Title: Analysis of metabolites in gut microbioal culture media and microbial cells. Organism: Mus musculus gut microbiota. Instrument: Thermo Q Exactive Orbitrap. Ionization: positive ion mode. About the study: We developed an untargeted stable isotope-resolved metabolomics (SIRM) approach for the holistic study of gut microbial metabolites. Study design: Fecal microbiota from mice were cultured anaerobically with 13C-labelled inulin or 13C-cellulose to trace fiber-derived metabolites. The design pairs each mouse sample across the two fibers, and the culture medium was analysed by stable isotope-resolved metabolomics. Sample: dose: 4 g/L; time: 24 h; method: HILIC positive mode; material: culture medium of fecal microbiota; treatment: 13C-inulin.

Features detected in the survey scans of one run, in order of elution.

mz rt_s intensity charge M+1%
139.1228 781 2.1e6 - -
111.0919 781 9.9e5 - -
88.0762 781 7.1e5 - -
146.1650 782 2.3e6 - -
158.1650 782 6.3e5 - -
144.0806 788 6.5e6 - -
129.1023 788 5.7e6 1 7
76.0763 791 1.4e6 - -
113.1076 791 1.1e6 - -
129.1023 792 6.3e6 1 6
215.0925 792 3.7e6 1 10
100.0760 792 1.9e6 - -
146.1650 801 3.0e6 - -
161.1072 802 1.6e6 - -
300.1945 802 1.5e6 - -
100.1124 802 1.4e6 - -
76.0949 802 1.1e6 - -
139.1229 807 1.2e6 - -
100.1124 808 1.7e6 - -
132.1019 809 2.4e6 - -
173.1395 811 1.2e6 - -
86.0970 817 5.5e6 - -
175.1440 819 3.4e6 1 7
213.1230 819 2.8e6 1 10
100.1124 819 2.0e6 1 7
113.1075 819 1.3e6 - -
117.1024 821 2.1e6 - -
99.0920 821 1.6e6 - -
99.0920 827 1.7e6 - -
164.1280 828 6.8e5 1 9
139.1228 831 1.3e6 - -
327.9970 831 1.2e6 1 9
411.2261 831 6.6e5 1 18
117.1024 832 5.0e6 1 10
114.0915 832 2.6e6 - -
132.1212 832 2.1e6 - -
135.1312 832 8.8e5 - -
183.1126 835 1.2e6 - -
222.1208 835 6.8e5 - -
86.0969 838 6.3e6 - -
139.1228 840 1.3e6 - -
130.0862 840 8.2e5 - -
100.0761 841 2.3e6 - -
117.1024 845 3.6e6 - -
186.1235 845 7.1e5 - -
146.1650 847 3.2e6 - -
118.0864 847 2.5e6 - -
132.1018 847 2.4e6 - -
207.1611 847 7.3e5 - -
116.0982 848 2.2e6 - -
114.0915 848 1.8e6 - -
212.1778 848 8.4e5 - -
208.1644 850 2.6e6 1 9
129.1022 850 1.7e6 - -
213.1811 850 7.9e5 1 17
130.0862 851 4.4e6 1 6
129.1022 854 1.6e6 1 7
128.0706 855 1.2e6 1 8
75.0915 858 6.7e6 1 1
146.1650 858 3.4e6 1 10
148.1717 858 1.3e6 - -
238.1181 858 1.3e6 1 15
139.1228 861 1.4e6 - -
113.1075 861 1.3e6 - -
73.0848 864 4.1e6 - -
130.0862 864 1.5e6 - -
74.0882 865 5.0e6 - -
298.1866 867 9.7e5 1 14
89.1078 870 6.0e6 - -
132.1019 870 2.7e6 - -
291.1512 870 1.1e6 - -
135.1015 870 1.0e6 - -
257.0983 874 1.6e6 1 11
259.1140 874 1.6e6 1 9
205.0673 875 2.9e6 1 4
401.1182 875 1.2e6 1 23
231.0828 875 7.4e5 - -
215.6545 877 1.1e6 1 8
237.0392 877 6.9e5 - -
149.0048 878 3.6e6 - -
309.0203 878 1.5e6 1 12
279.9754 878 1.1e6 - -
133.0971 878 9.4e5 - -
118.0864 881 2.9e6 - -
100.0761 881 2.0e6 - -
62.0609 883 2.6e6 1 5
189.1595 883 2.3e6 1 11
261.1295 883 1.3e6 1 10
379.0798 884 9.3e5 1 12
249.1573 884 8.2e5 2 22
114.0552 888 2.1e6 - -
122.0965 888 1.1e6 - -
114.0915 888 8.7e5 - -
113.1076 890 1.6e6 - -
139.1229 890 1.5e6 - -
335.1410 890 7.3e5 1 15
102.1281 891 4.1e6 - -
70.0659 891 2.6e6 1 6
117.0741 891 1.8e6 1 8
85.0766 891 1.3e6 - -
114.0552 893 3.0e6 1 6
100.0760 893 1.8e6 - -
90.0918 893 1.3e6 - -
156.1494 893 7.2e5 - -
146.1650 894 5.5e6 - -
138.1138 894 2.5e6 - -
121.0875 894 2.1e6 - -
134.1004 894 2.0e6 - -
148.1717 894 1.9e6 - -
62.0609 894 1.4e6 - -
139.1228 894 1.2e6 - -
259.1210 894 1.2e6 1 16
344.1841 894 1.1e6 1 13
136.1071 894 7.9e5 - -
119.0808 894 7.3e5 - -
319.1791 894 6.6e5 1 19
133.5841 897 1.1e6 - -
155.0788 897 9.3e5 - -
441.2368 900 9.6e5 1 23
100.0760 903 1.7e6 - -
216.1703 908 1.0e6 - -
133.5842 911 4.1e6 - -
125.0710 911 8.3e5 - -
246.1807 917 2.6e6 1 13
169.0970 917 1.7e6 1 8
167.0813 917 1.3e6 - -
397.2106 918 1.1e6 1 20
208.1054 918 8.1e5 1 9
113.1075 921 1.8e6 - -
139.1228 921 1.5e6 - -
88.0762 921 7.6e5 - -
146.1650 924 4.6e6 - -
319.1605 924 7.0e5 1 13
174.1235 926 6.6e5 - -
100.0760 931 2.1e6 - -
331.2006 931 8.8e5 - -
207.1126 934 1.5e6 1 12
161.1283 934 8.5e5 - -
196.1579 937 1.4e6 - -
188.1392 937 9.9e5 1 9
189.1344 938 4.1e6 1 8
118.0864 938 2.5e6 - -
132.1019 938 2.4e6 - -
265.1266 941 2.3e6 - -
454.2319 943 7.0e5 1 23
146.1650 946 5.0e6 - -
175.1439 946 4.8e6 1 8
122.0965 946 9.9e5 - -
179.1573 946 9.3e5 - -
99.0921 946 7.1e5 - -
226.1182 946 6.9e5 1 11
157.1334 946 6.8e5 - -
485.2820 947 1.9e6 1 19
112.0871 947 1.2e6 - -
113.1075 951 1.9e6 1 7
139.1228 951 1.5e6 - -
115.1232 951 9.3e5 - -
238.1158 953 9.7e5 - -
427.2212 953 8.1e5 - -
199.1075 954 2.9e6 1 11
133.5842 954 1.0e6 - -
135.1015 954 8.7e5 - -
112.0871 961 1.3e6 1 6
132.1019 963 2.3e6 - -
75.1004 963 1.6e6 - -
76.0948 963 1.2e6 - -
303.1865 963 1.0e6 - -
229.1179 963 8.9e5 1 11
137.1298 964 1.8e6 - -
112.0871 967 1.1e6 1 7
259.1283 967 6.4e5 - -
84.0813 969 8.9e5 - -
125.0710 973 2.3e6 - -
137.1298 974 4.1e6 - -
531.3138 974 1.3e6 1 28
134.0858 974 1.3e6 - -
249.1341 974 1.0e6 - -
267.1576 974 7.7e5 - -
288.1424 976 1.6e6 - -
75.1004 976 1.4e6 - -
85.0766 976 1.1e6 1 6
195.0875 976 7.0e5 - -
118.0864 977 2.3e6 - -
128.0707 977 2.3e6 - -
169.0942 977 9.9e5 - -
148.1160 977 8.7e5 - -
130.0862 979 5.7e6 1 7
100.0760 979 2.1e6 - -
75.1004 979 1.5e6 - -
151.1261 979 8.0e5 - -
152.1295 979 7.9e5 - -
84.0813 980 4.1e6 1 7
102.0917 980 7.1e5 - -
289.1388 990 6.6e5 1 15
130.0862 993 1.9e6 - -
137.1298 994 6.2e6 - -
139.1228 994 1.6e6 - -
132.1019 996 2.3e6 - -
135.1014 996 8.1e5 - -
86.0969 996 6.7e5 - -
